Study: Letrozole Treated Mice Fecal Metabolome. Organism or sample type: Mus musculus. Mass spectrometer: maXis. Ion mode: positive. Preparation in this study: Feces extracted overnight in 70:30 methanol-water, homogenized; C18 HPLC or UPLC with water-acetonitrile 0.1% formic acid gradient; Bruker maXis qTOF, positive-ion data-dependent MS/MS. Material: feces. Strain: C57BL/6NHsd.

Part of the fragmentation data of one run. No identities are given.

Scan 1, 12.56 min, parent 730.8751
- strong [above 30% of base peak]: 99.0778 117.0882 157.1185 175.1296 186.1231 233.1734 447.2932 505.3338 535.3483 621.4218
- medium [10-30%]: 115.0700 263.1808 291.2179 554.3869 564.3751 662.6030 679.4605 709.4707

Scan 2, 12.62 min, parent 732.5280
- strong [above 30% of base peak]: 117.0866 157.1196 175.1295 233.1716
- medium [10-30%]: 115.0686 159.1375 197.1099 215.1399 215.1604 226.9493 273.2014 291.2158 389.2592 419.2593 477.3036 563.3748 621.4145 709.4733

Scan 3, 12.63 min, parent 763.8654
- strong [above 30% of base peak]: 99.0773 117.0878 175.1310 233.1720 235.1550 291.2139 447.2932 563.3717 737.5029
- medium [10-30%]: 87.0408 115.0722 133.0840 226.9445 273.1873 406.2725 409.2767 505.3322 723.4802

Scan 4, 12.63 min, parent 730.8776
- strong [above 30% of base peak]: 99.0771 117.0876 157.1171 175.1290 233.1737 291.2160
- medium [10-30%]: 115.0726 173.1148 176.1318 186.1187 205.1375 226.9485 244.1596 419.2558 447.2946 593.3844 621.4232 651.4235

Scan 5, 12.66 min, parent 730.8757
- strong [above 30% of base peak]: 115.0701 117.0859 175.1313 233.1737 291.2153 709.4545
- medium [10-30%]: 99.0742 147.1002 157.1161 235.1537 419.2508 447.2865 477.3039 505.3392 530.3878 535.3448 593.3910 710.4690

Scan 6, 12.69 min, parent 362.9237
- strong [above 30% of base peak]: 105.0286
- medium [10-30%]: 163.0700
- weak [below 10%]: 90.9729 111.0784 164.0740

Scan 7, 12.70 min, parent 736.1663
- strong [above 30% of base peak]: 117.0866 233.1726 389.2435 733.8396 736.1656
- medium [10-30%]: 99.0759 157.1176 175.1314 186.1215 273.1815 291.2124 331.2030 371.2390 424.2725 482.3038 505.3329 593.3883 709.4799

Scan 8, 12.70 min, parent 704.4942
- strong [above 30% of base peak]: 365.1344
- medium [10-30%]: 117.0879 175.1295 226.9478 366.1388
- weak [below 10%]: 115.0727 118.0901 233.1684 291.2135 362.9294 467.3025 680.4423 701.4733 701.7999

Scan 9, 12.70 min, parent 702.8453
- strong [above 30% of base peak]: 175.1264 226.9471 233.1745 365.1337
- medium [10-30%]: 115.0722 117.0831 133.0794 291.2122 362.9186 389.2527 408.2485 430.9136 448.3002 505.3343 552.3633 563.3658 621.4129 679.4549

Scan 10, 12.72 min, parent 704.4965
- strong [above 30% of base peak]: 365.1351
- medium [10-30%]: 175.1311 366.1309
- weak [below 10%]: 117.0858 133.0841 226.9487 233.1715 430.9084 563.3810

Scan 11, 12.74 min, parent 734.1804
- strong [above 30% of base peak]: 101.0922 115.0729 117.0874 157.1216 159.1313 175.1299 215.1429 226.9461 230.1450 233.1717 234.1771 395.2490 419.2572 477.2997 563.3727 679.4619
- medium [10-30%]: 389.2473 447.2883

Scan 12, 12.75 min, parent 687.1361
- strong [above 30% of base peak]: 215.1434 233.1713 389.2491 409.2631 447.2984 505.3364 679.4559 685.4321 687.1382
- medium [10-30%]: 99.0767 115.0696 157.1189 175.1317 186.1202 197.1131 438.2957 621.4189 680.4496

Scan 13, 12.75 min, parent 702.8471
- strong [above 30% of base peak]: 117.0870 157.1162 175.1285 226.9487 233.1730 365.1318 447.2941 505.3315
- medium [10-30%]: 186.1217 215.1406 362.9253 409.2664 429.2773 438.2746 563.3802 621.4161 679.4589 680.4476

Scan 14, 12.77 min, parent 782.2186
- strong [above 30% of base peak]: 115.0720 117.0878 175.1306 233.1711
- medium [10-30%]: 99.0775 159.1364 166.1227 173.1209 177.1328 291.2202 367.2639 389.2509 438.2879 447.2895 496.3379 563.3760 709.4752 737.5033

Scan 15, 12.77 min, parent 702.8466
- strong [above 30% of base peak]: 117.0868 157.1205 175.1280 186.1206 226.9495 233.1725 273.1838 362.9291 365.1357 371.2416 430.9214 447.2994
- medium [10-30%]: 87.0416 197.1088 302.1995 505.3324 621.4253 679.4657

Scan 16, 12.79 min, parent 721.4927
- strong [above 30% of base peak]: 115.0724 117.0871 157.1169 175.1308 186.1182 226.9531 233.1746 337.1067 371.2309 431.7801 460.8030 525.3460 547.3512 665.4410 679.4508 721.4904
- medium [10-30%]: 291.2171 447.2885

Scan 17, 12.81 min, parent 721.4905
- strong [above 30% of base peak]: 117.0858 233.1685 291.2150 337.1014 447.2969 721.4869
- medium [10-30%]: 157.1140 186.1192 373.2443 409.2641 409.7694 433.2782 460.2879 489.3182 490.3219 518.3340 549.3568 679.4509

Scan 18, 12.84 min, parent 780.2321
- strong [above 30% of base peak]: 157.1180 175.1298 233.1710 291.2170
- medium [10-30%]: 115.0716 117.0872 215.1421 215.1615 251.1814 389.2591 438.2817 447.2890 465.3344 505.3370 525.3497 583.8878 621.4222 737.5029

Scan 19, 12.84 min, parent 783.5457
- strong [above 30% of base peak]: 117.0861 157.1182 175.1291 233.1710 447.2909 467.3069 505.3348
- medium [10-30%]: 197.1086 215.1524 235.1546 273.1822 291.2178 438.7868 496.3237 563.3751 737.5009 738.4908 781.5260

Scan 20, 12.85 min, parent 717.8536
- strong [above 30% of base peak]: 117.0867 157.1189 175.1309 215.1418 233.1727 255.1555 273.1847 291.2131 447.2947 491.3195 563.3767 607.3987
- medium [10-30%]: 99.0780 331.2064 375.2304 389.2494 621.4214 679.4601

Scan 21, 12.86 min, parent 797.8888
- strong [above 30% of base peak]: 117.0872 157.1207 175.1295 186.1231 233.1724 291.2151
- medium [10-30%]: 115.0710 215.1534 234.1768 255.1518 349.2601 460.8056 467.3156 496.3385 544.8787 607.3964 723.4866 781.5409

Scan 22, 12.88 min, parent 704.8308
- strong [above 30% of base peak]: 365.1354
- medium [10-30%]: 117.0867 175.1303 233.1724 366.1372 447.3002 679.4569
- weak [below 10%]: 157.1165 226.9497 244.1623 273.1793 291.2156 302.2054 389.2486 409.2621 438.2840 505.3333 563.3797

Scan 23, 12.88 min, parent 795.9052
- strong [above 30% of base peak]: 117.0869 157.1181 175.1296 233.1717 737.5094
- medium [10-30%]: 99.0764 115.0752 133.0826 197.1136 244.1636 255.1552 291.2119 407.2947 525.3351 563.3790 605.4011 679.4514 781.5358

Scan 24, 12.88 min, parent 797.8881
- strong [above 30% of base peak]: 115.0707 117.0874 157.1222 175.1300 233.1728 447.2837
- medium [10-30%]: 186.1199 195.1423 206.1368 226.9514 235.1559 239.1452 273.1812 291.2118 377.2089 433.2736 507.3116 795.5502

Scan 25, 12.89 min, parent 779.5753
- strong [above 30% of base peak]: 117.0876 157.1186 175.1312 233.1706 291.2119 389.2500 505.3329 563.3784 679.4553 737.5056
- medium [10-30%]: 99.0761 115.0727 234.1778 251.1838 349.2503 407.3040 447.2896 467.3034

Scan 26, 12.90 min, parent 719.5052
- strong [above 30% of base peak]: 115.0737 117.0863 157.1164 175.1283 233.1713 237.1559 291.2133 447.2867 489.3134 491.3147 621.4230
- medium [10-30%]: 206.1355 208.1337 402.2572 433.2762 518.3463 525.3558 665.4485

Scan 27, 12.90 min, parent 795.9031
- strong [above 30% of base peak]: 115.0714 117.0866 133.0840 157.1188 175.1291 233.1701 291.2147 389.2479 435.2486
- medium [10-30%]: 99.0761 180.0997 325.2210 433.2742 447.2987 496.3334 609.3760 621.4133 665.4340

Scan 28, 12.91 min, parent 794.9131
- strong [above 30% of base peak]: 115.0718 117.0884 157.1204 175.1315 233.1725 291.2157
- medium [10-30%]: 99.0790 133.0821 166.1246 177.1087 244.1605 349.2509 447.2919 563.3709 679.4586 723.4861 724.5294 737.4974

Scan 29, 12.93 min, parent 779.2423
- strong [above 30% of base peak]: 117.0883 157.1161 175.1283 233.1698 291.2126 505.3287 563.3695
- medium [10-30%]: 115.0686 118.0929 215.1563 244.1599 389.2542 407.2896 409.2640 438.2837 447.2867 465.3456 737.5034

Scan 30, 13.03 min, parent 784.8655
- strong [above 30% of base peak]: 117.0859 157.1182 175.1282 233.1740 244.1633 273.1861 287.1845 389.2578 445.2338 447.2956 467.3076 496.8315 505.3343 563.3795 784.8602
- medium [10-30%]: 235.1592 267.8412 417.2634
